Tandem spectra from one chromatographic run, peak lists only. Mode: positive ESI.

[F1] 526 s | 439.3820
> Ion at 437.373, int. 568
> Ion at 437.247, int. 656
> Ion at 436.378, int. 328
> Ion at 421.297, int. 632
> Ion at 383.286, int. 568
> Ion at 379.254, int. 472
> Ion at 359.972, int. 648
> Ion at 351.298, int. 544
> Ion at 325.265, int. 336
> Ion at 325.131, int. 568
> Ion at 323.143, int. 760
> Ion at 283.243, int. 800
> Ion at 275.205, int. 512
> Ion at 271.115, int. 744
> Ion at 229.043, int. 552
> Ion at 223.203, int. 536
> Ion at 221.220, int. 632
> Ion at 217.101, int. 400
> Ion at 211.105, int. 272
> Ion at 207.144, int. 800
> Ion at 201.157, int. 600
> Ion at 183.049, int. 648
> Ion at 169.023, int. 968
> Ion at 140.066, int. 640
> Ion at 139.106, int. 568
> Ion at 122.073, int. 704
> Ion at 121.099, int. 512
> Ion at 112.999, int. 1000

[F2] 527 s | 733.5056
> Ion at 476.332, int. 137
> Ion at 454.191, int. 139
> Ion at 444.350, int. 124
> Ion at 410.230, int. 123
> Ion at 405.112, int. 137
> Ion at 388.243, int. 367
> Ion at 387.243, int. 1000
> Ion at 385.230, int. 177
> Ion at 373.097, int. 171
> Ion at 371.242, int. 320
> Ion at 369.234, int. 246
> Ion at 363.146, int. 150
> Ion at 359.211, int. 138
> Ion at 349.270, int. 417
> Ion at 337.226, int. 128
> Ion at 332.179, int. 130
> Ion at 331.182, int. 499
> Ion at 317.167, int. 364
> Ion at 297.089, int. 234
> Ion at 269.085, int. 138
> Ion at 217.117, int. 128
> Ion at 193.119, int. 126
> Ion at 191.178, int. 126
> Ion at 184.074, int. 149
> Ion at 147.116, int. 134
> Ion at 137.124, int. 126
> Ion at 125.042, int. 137
> Ion at 95.049, int. 168

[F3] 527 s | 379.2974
> Ion at 379.299, int. 471
> Ion at 377.298, int. 388
> Ion at 377.246, int. 249
> Ion at 269.181, int. 411
> Ion at 268.180, int. 1000
> Ion at 267.181, int. 146
> Ion at 254.195, int. 188
> Ion at 225.165, int. 338
> Ion at 225.141, int. 182
> Ion at 224.156, int. 186
> Ion at 221.127, int. 160
> Ion at 207.204, int. 135
> Ion at 197.092, int. 194
> Ion at 195.115, int. 177
> Ion at 193.156, int. 186
> Ion at 183.109, int. 141
> Ion at 177.168, int. 162
> Ion at 171.120, int. 163
> Ion at 170.110, int. 152
> Ion at 157.108, int. 135
> Ion at 155.088, int. 133
> Ion at 147.116, int. 165
> Ion at 146.109, int. 196
> Ion at 139.117, int. 165
> Ion at 111.121, int. 186
> Ion at 111.081, int. 152
> Ion at 97.061, int. 291
> Ion at 96.088, int. 152

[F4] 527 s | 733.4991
> Ion at 731.515, int. 582
> Ion at 674.471, int. 168
> Ion at 536.962, int. 178
> Ion at 533.338, int. 271
> Ion at 477.357, int. 178
> Ion at 457.166, int. 198
> Ion at 455.175, int. 232
> Ion at 389.271, int. 263
> Ion at 387.251, int. 1000
> Ion at 386.228, int. 170
> Ion at 385.227, int. 210
> Ion at 373.102, int. 406
> Ion at 373.051, int. 166
> Ion at 371.260, int. 347
> Ion at 370.236, int. 204
> Ion at 369.240, int. 529
> Ion at 345.204, int. 208
> Ion at 344.187, int. 232
> Ion at 338.077, int. 246
> Ion at 331.188, int. 538
> Ion at 331.130, int. 186
> Ion at 317.173, int. 164
> Ion at 283.102, int. 178
> Ion at 273.179, int. 178
> Ion at 224.070, int. 210
> Ion at 212.026, int. 180
> Ion at 191.064, int. 178
> Ion at 159.083, int. 176

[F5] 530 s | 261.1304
> Ion at 261.132, int. 1000
> Ion at 228.893, int. 66
> Ion at 161.133, int. 100

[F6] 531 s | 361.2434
> Ion at 361.239, int. 1000
> Ion at 359.246, int. 76
> Ion at 344.237, int. 72
> Ion at 343.258, int. 69
> Ion at 307.217, int. 42
> Ion at 289.222, int. 56
> Ion at 223.128, int. 108
> Ion at 179.146, int. 295
> Ion at 174.092, int. 88
> Ion at 123.082, int. 252
> Ion at 122.977, int. 65
> Ion at 116.055, int. 114
> Ion at 106.061, int. 80
> Ion at 104.968, int. 421

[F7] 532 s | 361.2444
> Ion at 361.243, int. 1000
> Ion at 359.253, int. 60
> Ion at 307.227, int. 98
> Ion at 235.143, int. 78
> Ion at 221.128, int. 74
> Ion at 181.158, int. 78
> Ion at 179.144, int. 166
> Ion at 176.080, int. 43
> Ion at 163.150, int. 143
> Ion at 157.105, int. 92
> Ion at 145.098, int. 107
> Ion at 129.070, int. 109
> Ion at 122.982, int. 100
> Ion at 104.968, int. 126
> Ion at 99.045, int. 193

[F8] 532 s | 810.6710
> Ion at 808.551, int. 193
> Ion at 808.438, int. 153
> Ion at 806.552, int. 143
> Ion at 678.542, int. 174
> Ion at 613.566, int. 166
> Ion at 570.761, int. 151
> Ion at 506.255, int. 177
> Ion at 479.271, int. 168
> Ion at 469.250, int. 210
> Ion at 427.950, int. 168
> Ion at 427.385, int. 187
> Ion at 399.032, int. 181
> Ion at 392.216, int. 208
> Ion at 389.251, int. 147
> Ion at 379.199, int. 153
> Ion at 294.192, int. 198
> Ion at 290.243, int. 189
> Ion at 287.184, int. 151
> Ion at 222.191, int. 164
> Ion at 215.146, int. 147
> Ion at 193.118, int. 139
> Ion at 187.077, int. 166
> Ion at 184.109, int. 275
> Ion at 184.069, int. 603
> Ion at 173.133, int. 158
> Ion at 161.130, int. 206
> Ion at 145.121, int. 1000
> Ion at 123.077, int. 231

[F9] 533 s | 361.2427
> Ion at 361.245, int. 1000
> Ion at 359.238, int. 87
> Ion at 331.254, int. 43
> Ion at 319.159, int. 56
> Ion at 307.213, int. 76
> Ion at 237.136, int. 71
> Ion at 221.130, int. 95
> Ion at 211.143, int. 103
> Ion at 205.101, int. 61
> Ion at 194.160, int. 62
> Ion at 193.147, int. 123
> Ion at 193.095, int. 70
> Ion at 179.142, int. 285
> Ion at 171.078, int. 122
> Ion at 155.091, int. 110
> Ion at 147.113, int. 100
> Ion at 123.068, int. 77
> Ion at 122.978, int. 160
> Ion at 111.077, int. 35

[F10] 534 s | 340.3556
> Ion at 340.354, int. 1000
> Ion at 321.242, int. 88
> Ion at 295.193, int. 73
> Ion at 294.052, int. 72
> Ion at 288.227, int. 82
> Ion at 276.233, int. 116
> Ion at 255.894, int. 80
> Ion at 236.154, int. 93
> Ion at 228.225, int. 78
> Ion at 225.129, int. 100
> Ion at 149.132, int. 77
> Ion at 135.113, int. 73
> Ion at 107.089, int. 125

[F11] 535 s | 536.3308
> Ion at 534.260, int. 112
> Ion at 516.246, int. 72
> Ion at 499.277, int. 79
> Ion at 497.286, int. 91
> Ion at 453.765, int. 84
> Ion at 435.165, int. 94
> Ion at 408.823, int. 100
> Ion at 408.770, int. 126
> Ion at 365.166, int. 455
> Ion at 363.804, int. 74
> Ion at 321.220, int. 74
> Ion at 318.793, int. 115
> Ion at 318.089, int. 93
> Ion at 310.102, int. 91
> Ion at 309.107, int. 1000
> Ion at 290.802, int. 69
> Ion at 289.806, int. 83
> Ion at 282.282, int. 203
> Ion at 254.045, int. 138
> Ion at 253.043, int. 361
> Ion at 252.936, int. 86
> Ion at 201.105, int. 101
> Ion at 159.997, int. 111
> Ion at 149.092, int. 78
> Ion at 142.034, int. 110
> Ion at 129.054, int. 105
> Ion at 125.131, int. 123
> Ion at 124.086, int. 156

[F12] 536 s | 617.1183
> Ion at 617.117, int. 1000
> Ion at 457.986, int. 58
> Ion at 433.258, int. 65
> Ion at 391.341, int. 67
> Ion at 373.115, int. 61
> Ion at 362.233, int. 117
> Ion at 357.086, int. 88
> Ion at 355.094, int. 59
> Ion at 327.189, int. 61
> Ion at 303.050, int. 55
> Ion at 301.054, int. 112
> Ion at 300.067, int. 83
> Ion at 299.058, int. 88
> Ion at 289.193, int. 57
> Ion at 286.016, int. 58
> Ion at 273.219, int. 59
> Ion at 263.185, int. 59
> Ion at 233.185, int. 65
> Ion at 227.925, int. 71
> Ion at 225.043, int. 103
> Ion at 209.029, int. 57
> Ion at 207.033, int. 93
> Ion at 192.103, int. 67
> Ion at 189.123, int. 59
> Ion at 172.079, int. 80
> Ion at 167.081, int. 59
> Ion at 140.041, int. 59
> Ion at 109.098, int. 55

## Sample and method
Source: Oculina patagonica
Mass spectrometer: maXis
Study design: Oculina patagonica corals and the pathogens Vibrio mediterranei and Vibrio coralliilyticus were studied alone and together, in petri-dish cultures and in coral experiments at 20 and 28 °C. Corals were uninfected, infected, or exposed to vibrios enclosed in dialysis membranes. The aim was to see how Vibrio competition changes coral metabolomes.
Treatment: coral with the two vibrios in separate membranes
Material: coral tissue
Setting: 28 °C
Method: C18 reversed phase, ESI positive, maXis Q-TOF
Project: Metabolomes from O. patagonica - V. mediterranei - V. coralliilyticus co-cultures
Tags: Coral, vibrio, Coral bleaching
Repository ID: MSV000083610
